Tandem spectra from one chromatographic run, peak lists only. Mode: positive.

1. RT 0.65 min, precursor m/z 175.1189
87.0449	1
111.0442	1
112.0759	15
112.0871	3
114.0555	1
114.1028	1
115.0865	1
116.0708	46
118.0863	3
129.0740	1
129.1022	6
130.0974	15
132.9582	1
133.9271	1
151.9382	1
157.1083	4
158.0923	16
172.9522	1
175.1189	100

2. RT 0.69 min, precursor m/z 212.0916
81.0341	1
87.0446	3
96.0448	35
99.0445	2
108.0447	2
109.0760	1
110.0600	2
113.9640	1
117.0547	3
125.0709	1
126.0551	5
140.0340	1
150.0548	1
166.0495	1
166.0859	3
168.0641	1
168.1126	1
188.9238	2
193.9300	5
194.0431	1
194.0778	3
194.0934	2
195.0760	1
212.0909	100

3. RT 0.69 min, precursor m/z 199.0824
84.0450	1
100.0761	2
124.0507	2
138.0660	1
142.0612	2
153.0657	1
156.0648	3
157.0719	30
171.0876	10
181.0718	100
181.1063	3
199.0805	3

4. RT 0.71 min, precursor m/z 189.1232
84.0812	4
86.0968	1
112.0759	14
115.0391	2
118.0864	100
126.0914	10
129.1023	5
130.0497	2
130.0864	3
143.1178	36
171.1122	3
172.0967	4
189.1229	31

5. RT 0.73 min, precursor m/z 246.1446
83.0608	9
84.0448	10
84.0813	4
86.0969	13
101.0713	5
118.0864	16
129.0657	2
129.1022	30
130.0500	2
130.0862	2
133.0607	7
143.1176	4
147.0761	4
147.1126	8
157.0970	11
171.1127	2
175.1190	2
182.1288	5
183.1126	47
187.1078	2
200.0906	3
200.1267	1
211.1077	5
228.0863	2
228.1341	100
229.1175	60

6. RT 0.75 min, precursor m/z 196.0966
81.0340	5
83.0497	3
87.0446	1
96.0448	55
101.0600	33
110.0600	2
144.9970	2
150.0916	1
172.9520	1
172.9921	5
178.0494	1
196.0967	100

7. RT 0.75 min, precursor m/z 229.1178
84.0449	21
85.0289	1
86.0969	1
113.0347	2
116.0705	2
118.0864	29
123.0550	1
129.1022	3
130.1059	2
138.0907	3
139.0862	3
147.0914	1
151.0862	3
155.0561	9
155.1176	2
163.0859	1
165.1021	2
175.0864	4
181.0972	4
183.0766	3
183.1126	60
193.0972	13
201.0045	1
201.1232	3
201.1594	1
211.0738	2
211.1076	27
229.1179	100

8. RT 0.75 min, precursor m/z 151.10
84.0814	3
87.0446	2
89.0602	100
95.0499	1
100.0246	4
105.0035	2
105.0568	1
107.0704	3
118.0351	2
123.0442	3
128.0192	12
133.0861	3
146.0304	3
151.0964	7

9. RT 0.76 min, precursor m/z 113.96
79.0547	4
86.0604	6
90.9481	100
96.0811	3
97.0286	1
108.9585	27
113.9638	23

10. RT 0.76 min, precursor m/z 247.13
84.0449	17
84.0813	2
86.0969	27
98.9847	3
102.0552	6
118.0864	38
129.1025	2
130.1057	3
130.1228	2
138.0912	2
148.0604	3
155.1175	2
173.0209	4
183.1127	100
184.1161	3
201.1232	2
211.1076	12
215.1023	2
229.1179	98
230.1210	5
247.1298	9

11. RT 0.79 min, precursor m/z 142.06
85.0402	1
90.9481	21
97.9691	2
108.9585	5
113.9639	100
118.9426	1
131.9742	48
136.9530	2
142.0610	92

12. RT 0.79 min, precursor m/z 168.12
89.0601	30
96.0446	2
107.0703	2
116.9662	6
122.0601	2
126.9869	2
130.9818	28
133.0860	3
140.0339	2
140.0707	3
142.9817	1
144.9973	100
150.0549	7
150.0914	1
151.0963	22

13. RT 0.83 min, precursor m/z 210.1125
81.0341	1
83.0499	1
84.0814	2
86.0970	2
87.0447	1
95.0495	1
101.0601	8
110.0603	18
119.0493	2
121.0654	1
123.0441	4
129.1024	4
130.0163	3
147.0439	4
147.1121	1
150.0550	1
152.0568	3
164.0705	2
164.1073	8
165.0546	16
166.0858	2
192.0645	3
192.1015	2
205.0005	1
210.1124	100

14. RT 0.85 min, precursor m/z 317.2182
84.0813	22
86.0969	6
101.1075	4
118.0862	8
129.1023	56
130.0497	7
130.0862	5
133.0607	6
143.1179	14
147.0762	35
147.1127	10
156.1378	4
157.1330	5
171.1122	4
182.0924	3
183.0760	4
183.1122	3
183.1489	3
185.1281	3
189.1229	4
200.1028	9
200.1392	9
228.1335	4
228.1701	5
299.1718	13
300.1543	4
300.1913	4
317.2178	100

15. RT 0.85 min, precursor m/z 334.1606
86.0970	16
88.0398	1
101.0712	1
106.0502	1
118.0863	9
120.0661	2
126.0555	2
129.0656	1
144.0657	2
154.0505	2
171.0765	4
173.1282	44
183.1130	5
187.1083	4
187.1439	40
189.0867	23
199.0717	4
201.1232	100
215.1388	22
217.0815	37
218.0475	1
219.1340	1
229.1179	34
316.1500	10
316.1868	4

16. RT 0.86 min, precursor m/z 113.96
79.0547	4
86.0604	3
90.9481	100
96.0811	2
97.0652	1
108.9585	26
113.9639	24

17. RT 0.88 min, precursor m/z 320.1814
86.0967	13
87.0554	1
101.0714	1
110.0716	2
120.0655	6
130.0859	3
151.0573	1
157.0960	1
171.0780	2
173.1283	100
175.1076	8
187.1440	27
201.1232	51
203.1023	17
209.0470	1
215.1391	14
219.1334	2
227.8873	1
233.1479	2
258.1443	3
277.0480	1
302.1702	13

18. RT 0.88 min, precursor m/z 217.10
118.0864	100
171.1490	63
199.1439	6

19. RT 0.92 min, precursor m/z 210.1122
81.0340	1
83.0499	2
84.0450	1
86.0969	1
87.0446	1
101.0601	13
110.0602	27
123.0442	1
124.0758	2
129.1023	2
147.0444	1
152.0563	1
164.0704	2
164.1073	6
165.0546	7
187.0083	1
192.0651	2
192.1012	1
210.1122	100

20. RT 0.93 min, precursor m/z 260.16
83.0608	8
84.0447	8
84.0813	6
86.0969	37
101.0713	4
115.0867	3
118.0866	1
129.0659	8
129.1023	19
130.0863	7
132.1019	14
143.0812	3
143.1178	31
147.0759	6
147.1127	19
157.1333	18
171.1125	12
185.1283	8
189.1235	4
196.1444	5
197.1282	56
214.1430	2
225.1234	4
242.0661	2
242.1495	100
242.1884	3
243.1335	52
260.1576	8

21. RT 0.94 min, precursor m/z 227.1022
84.0448	10
115.0503	2
116.0708	5
181.0969	59
209.0919	100
227.1023	36

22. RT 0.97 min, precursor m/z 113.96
79.0548	4
86.0606	1
90.9481	100
96.0812	3
97.0651	1
108.9585	24
113.9639	22

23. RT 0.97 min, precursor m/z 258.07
101.1399	6
129.1028	11
138.0930	6
198.2303	6
212.0922	23
218.0703	10
230.1611	8
234.9903	8
240.0870	27
240.1330	8
258.0739	100

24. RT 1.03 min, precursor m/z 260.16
83.0607	7
84.0448	7
84.0813	1
86.0969	18
101.0713	3
129.0660	6
129.1024	4
132.1020	12
143.1178	34
147.0764	1
147.1126	3
157.1334	4
171.1127	15
185.1280	2
196.1444	7
197.1283	51
214.1077	1
214.1432	1
225.1230	5
242.1496	100
243.1337	50
260.1591	7

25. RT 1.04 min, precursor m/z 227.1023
84.0448	13
116.0708	26
163.0868	1
181.0495	3
181.0969	44
191.0815	1
199.1077	3
209.0918	100
227.1024	41

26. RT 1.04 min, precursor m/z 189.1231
75.0559	12
86.0969	65
112.0760	2
118.0865	4
132.1019	64
143.1178	100
153.0543	2
165.9814	3
171.1128	2
189.1229	10

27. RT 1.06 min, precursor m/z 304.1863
86.0969	46
101.0714	5
120.0658	10
132.1019	2
143.1178	5
151.8280	1
157.1334	86
158.1035	1
185.1283	56
187.1084	2
187.1440	100
191.1020	5
201.0866	2
201.1229	14
203.1397	3
215.1388	68
229.1182	2
233.1495	5
281.0137	1
286.1755	29
304.1888	4

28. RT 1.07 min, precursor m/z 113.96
79.0548	4
90.9481	100
96.0812	3
108.9585	24
113.9639	26

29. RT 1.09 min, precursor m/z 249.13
102.0548	1
104.0532	100
118.0863	2
133.0313	2
136.0757	1
150.0583	35
155.1173	2
201.1227	16
203.1218	7
205.0150	1
232.0995	1
241.8658	1

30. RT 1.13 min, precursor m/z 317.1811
75.0560	4
86.0968	27
88.0400	2
90.0555	3
125.0234	8
129.1022	3
130.0497	2
141.0659	3
145.0858	9
155.1179	3
158.0925	17
169.0606	10
183.1127	10
186.0875	31
197.1279	2
200.1392	100
203.1388	12
213.1225	7
228.1339	54
237.0531	7
243.1336	2
254.1497	2
258.1428	3
283.1273	14
294.0490	3
299.1707	4
300.1547	11
317.1803	13

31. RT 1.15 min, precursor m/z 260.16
83.0609	4
84.0448	3
84.0812	3
86.0969	30
90.0553	1
101.0714	7
129.0658	5
129.1022	5
130.0502	6
132.1020	17
143.1178	100
147.0767	1
147.1127	2
171.1125	45
196.1452	1
197.1283	20
203.1393	1
214.1070	19
214.1434	4
225.1235	1
242.1495	37
243.1336	20

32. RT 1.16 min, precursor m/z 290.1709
86.0605	1
86.0968	20
87.0557	1
113.0712	1
120.0654	6
131.0813	5
132.1020	6
143.1178	27
159.0765	9
171.1125	11
173.1283	100
201.1231	51
203.1393	4
215.1385	2
226.0704	5
244.0814	1
272.1603	14
290.1679	2

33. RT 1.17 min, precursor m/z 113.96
79.0548	4
86.0604	2
90.9481	100
96.0812	3
108.9585	24
113.9639	20

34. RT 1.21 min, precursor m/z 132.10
86.0969	100
90.9037	2
90.9481	17
99.0037	2
108.9586	5
113.9639	22
122.0194	4
132.1020	10

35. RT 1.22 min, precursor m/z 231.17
84.0813	1
86.0969	100
118.0864	3
129.1023	2
142.0609	3
185.1647	2
231.1701	13

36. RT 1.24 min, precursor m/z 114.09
79.0547	4
86.0605	1
90.9481	100
96.0811	3
108.9585	26
114.0915	73

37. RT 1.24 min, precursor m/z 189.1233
75.0559	2
86.0969	77
118.0865	2
132.1019	100
137.9866	1
143.1178	73
165.9815	4
171.1122	2
189.1233	10

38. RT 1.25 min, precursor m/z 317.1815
75.0560	8
86.0968	45
88.0398	4
90.0712	3
129.1025	9
141.0656	16
143.1183	5
158.0923	50
169.0607	19
183.1133	8
186.0871	100
200.1393	64
203.1384	22
220.1116	4
228.1345	35
237.0534	8
237.1237	4
254.1501	8
283.1285	18
299.1717	8
300.1560	21
317.1788	24

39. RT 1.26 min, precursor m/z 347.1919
84.0453	4
84.0813	3
86.0969	16
105.0663	20
118.0856	5
129.1025	5
132.1017	7
143.0814	6
171.0760	13
181.0601	5
188.1027	39
198.0874	6
199.0726	7
199.0933	3
200.1385	8
201.1243	4
216.0978	100
228.1335	5
233.1498	8
241.1072	4
243.1328	5
284.1607	6
287.0590	15
301.7415	4
312.1543	4
329.1808	52
330.1659	17
347.1879	20

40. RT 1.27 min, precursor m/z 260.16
76.9569	1
83.0608	1
84.0815	6
86.0969	36
88.0396	1
101.0713	13
117.9151	1
129.0659	14
129.1022	5
132.1019	24
143.1178	100
147.0757	1
147.1131	2
171.1127	45
180.1832	1
197.1289	10
203.1396	2
214.1075	2
214.1438	7
242.1500	14
243.1341	6
243.1691	1
253.1897	1

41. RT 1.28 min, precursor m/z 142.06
86.0605	2
90.9481	22
97.9692	2
108.9585	6
113.9639	100
116.9662	1
118.9429	2
118.9627	5
131.9742	53
136.9532	2
142.0610	15

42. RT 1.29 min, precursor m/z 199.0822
83.0245	5
83.0859	1
84.0812	1
100.0760	5
111.1172	3
116.9662	1
142.0610	27
153.0543	1
153.0906	2
168.0402	100
181.0715	3
181.0847	1
181.0978	1

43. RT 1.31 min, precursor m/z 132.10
86.0969	100
89.0025	1
90.9038	3
90.9481	21
99.0036	3
108.9513	1
108.9580	6
113.9639	29
122.0192	7
125.9609	2
132.1019	10

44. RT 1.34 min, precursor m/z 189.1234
75.0558	5
84.0813	1
86.0969	83
86.9696	1
114.9711	2
116.0707	1
118.0865	6
125.0596	1
129.1024	5
132.1019	100
137.9872	4
143.1178	80
153.0549	2
165.9816	19
179.2093	1
189.1234	14

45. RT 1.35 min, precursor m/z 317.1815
75.0559	2
84.0813	4
86.0968	30
87.0559	4
88.0398	3
125.0235	3
129.1020	8
132.1020	13
141.0658	25
147.0759	3
158.0923	69
169.0604	11
186.0872	100
186.1235	3
200.1395	9
203.1384	16
213.1239	3
228.1338	4
237.0537	14
237.1236	10
241.1169	4
254.1492	11
258.1446	4
282.1448	3
283.1282	15
299.1704	19
300.1555	13
317.1803	17

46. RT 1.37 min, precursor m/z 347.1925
84.0451	4
84.0815	4
86.0970	15
87.0558	3
105.0660	19
126.1549	3
129.1024	10
132.1021	18
143.0813	4
171.0768	5
173.1284	4
181.0604	12
188.1029	28
198.0877	4
199.0705	4
200.1393	3
203.1385	3
215.1388	3
215.9303	3
216.0978	100
222.0615	5
233.1493	6
243.1329	4
284.1610	11
287.0590	12
329.1805	50
330.1650	18
347.1905	27

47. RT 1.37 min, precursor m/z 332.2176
82.8688	3
86.0969	74
90.0554	25
163.1217	3
185.1646	100
197.1284	13
201.0868	17
213.1597	72
215.1387	51
219.0977	4
225.1233	7
227.1737	3
233.1477	6
243.1338	54
308.8994	4
314.2068	4
332.2154	11

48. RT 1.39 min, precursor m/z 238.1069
84.0452	3
84.0814	3
86.0970	9
87.0442	2
93.0159	2
114.0550	5
120.0806	3
121.0842	9
129.1016	3
130.0859	2
138.0552	3
142.0500	30
150.1772	3
159.1151	2
164.0699	4
192.0650	38
192.1017	69
220.0961	45
220.1442	3
238.1065	100

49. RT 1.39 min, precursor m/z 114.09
79.0548	4
86.0606	1
90.9481	100
96.0811	3
97.0649	1
108.9585	26
114.0915	84

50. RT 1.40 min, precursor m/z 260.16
84.0448	4
84.0812	26
86.0969	58
101.0713	58
129.0659	73
129.1022	21
130.1068	3
132.1019	100
141.0029	2
143.1181	32
147.1129	7
159.8530	3
171.1125	11
189.1225	3
196.1330	5
197.1281	11
214.0537	3
214.1425	4
224.0922	5
242.1013	5
242.1490	21
243.1339	11
243.1702	6
256.2988	3

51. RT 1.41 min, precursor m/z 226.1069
81.0341	2
84.0813	2
91.0548	1
101.0600	6
119.0495	4
120.0812	1
123.0443	16
126.0550	9
147.0439	8
152.0707	11
165.0544	100
180.0654	7
193.9455	1
203.0026	1
203.0216	1
208.0600	3
208.0965	2
221.0342	2
226.1063	53

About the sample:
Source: Homo sapiens
MS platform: Q Exactive
This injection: material: feces; method: Q Exactive
Data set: AMG SeedGrant
Repository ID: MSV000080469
